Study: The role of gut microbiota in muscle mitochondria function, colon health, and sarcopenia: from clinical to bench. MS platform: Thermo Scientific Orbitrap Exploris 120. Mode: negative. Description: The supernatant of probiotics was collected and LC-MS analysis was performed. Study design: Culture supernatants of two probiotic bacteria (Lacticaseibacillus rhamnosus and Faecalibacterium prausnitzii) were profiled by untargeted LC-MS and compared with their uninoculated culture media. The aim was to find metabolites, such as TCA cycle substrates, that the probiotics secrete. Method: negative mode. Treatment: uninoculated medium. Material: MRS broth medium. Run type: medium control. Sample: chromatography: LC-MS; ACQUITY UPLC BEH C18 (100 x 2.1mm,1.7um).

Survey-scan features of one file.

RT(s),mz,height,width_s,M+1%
57,427.1,2.1e5,5,-
57,424.1,1.4e5,9,-
57,368.1,9.6e4,16,-
58,865.5,1.2e6,9,38
58,209.1,8.3e5,8,-
58,174.1,7.5e5,3,-
58,352.1,1.4e5,20,-
58,499.2,1.2e5,7,-
58,445.2,7.5e4,15,-
58,190.1,8.1e5,9,-
58,108.0,6.4e5,10,-
58,255.2,5.8e5,9,-
58,331.1,4.3e5,8,-
58,208.1,3.3e5,15,-
58,484.2,8.2e4,3,-
59,84.0,8.7e5,11,-
59,187.0,5.0e5,6,-
59,454.2,2.1e5,3,31
59,100.0,1.9e5,12,-
59,407.2,1.0e5,12,-
59,393.2,9.1e4,13,-
59,440.1,7.9e4,4,-
60,336.1,4.1e5,7,-
60,868.4,2.1e5,5,-
60,765.4,1.3e5,7,-
60,391.2,7.5e4,7,-
60,244.1,1.3e6,11,-
60,228.2,4.5e5,3,-
60,363.1,4.3e5,5,-
60,160.1,3.8e5,6,-
60,329.2,3.7e5,15,-
60,223.1,3.6e5,12,-
60,312.1,2.3e5,10,-
60,483.2,1.9e5,5,-
60,434.2,1.2e5,2,-
60,376.2,1.2e5,9,-
60,137.0,1.1e5,14,-
60,409.1,1.1e5,3,-
61,157.1,1.7e6,10,-
61,224.1,9.6e5,5,-
61,156.0,8.7e5,4,-
61,98.0,4.0e5,17,-
61,237.1,3.4e5,28,-
61,176.1,1.9e5,7,-
61,433.1,1.4e5,4,-
61,414.2,1.3e5,4,-
61,344.1,9.3e4,7,-
62,236.1,1.1e6,7,-
62,315.1,5.9e5,6,-
62,153.1,5.1e5,6,-
62,86.0,2.7e5,10,-
62,351.1,2.0e5,7,-
62,72.0,1.9e5,8,-
62,734.4,5.6e4,9,-
62,159.0,8.1e5,9,-
62,322.1,4.3e5,5,-
62,390.2,2.7e5,7,-
62,382.2,1.6e5,19,-
62,342.1,1.1e5,13,-
62,403.2,7.7e4,9,-
63,124.0,7.9e5,9,-
63,310.1,5.0e5,5,-
63,145.0,3.7e5,7,-
63,404.1,1.8e5,5,-
64,228.1,1.4e6,7,-
64,154.1,3.5e5,7,-
64,398.1,8.8e4,6,-
64,449.2,8.7e4,7,-
64,301.1,1.5e6,11,14
64,295.1,1.4e6,6,-
64,260.1,9.5e5,7,-
64,909.5,6.4e5,11,51
64,279.1,5.3e5,7,-
64,378.2,3.9e5,7,-
64,825.5,3.5e5,12,45
64,320.1,3.3e5,11,-
64,182.1,3.1e5,5,-
64,375.1,2.6e5,5,-
64,420.1,2.1e5,3,-
64,362.2,1.5e5,17,-
64,808.5,1.4e5,11,-
64,426.1,1.3e5,3,-
64,936.5,1.1e5,11,-
64,248.1,9.9e4,13,-
65,220.1,1.8e6,7,-
65,183.0,1.7e6,6,-
65,139.0,1.4e6,7,-
65,267.1,1.1e6,6,-
65,254.1,9.7e5,5,-
65,311.1,7.5e5,9,-
65,329.1,5.1e5,7,-
65,892.5,3.2e5,9,50
65,373.1,2.3e5,9,-
65,218.1,2.0e5,8,-
65,428.1,1.4e5,4,-
65,507.2,8.5e4,6,-
65,372.1,8.0e4,5,-
66,348.0,1.1e6,6,-
66,332.0,6.6e5,6,-
66,252.0,5.8e5,5,-
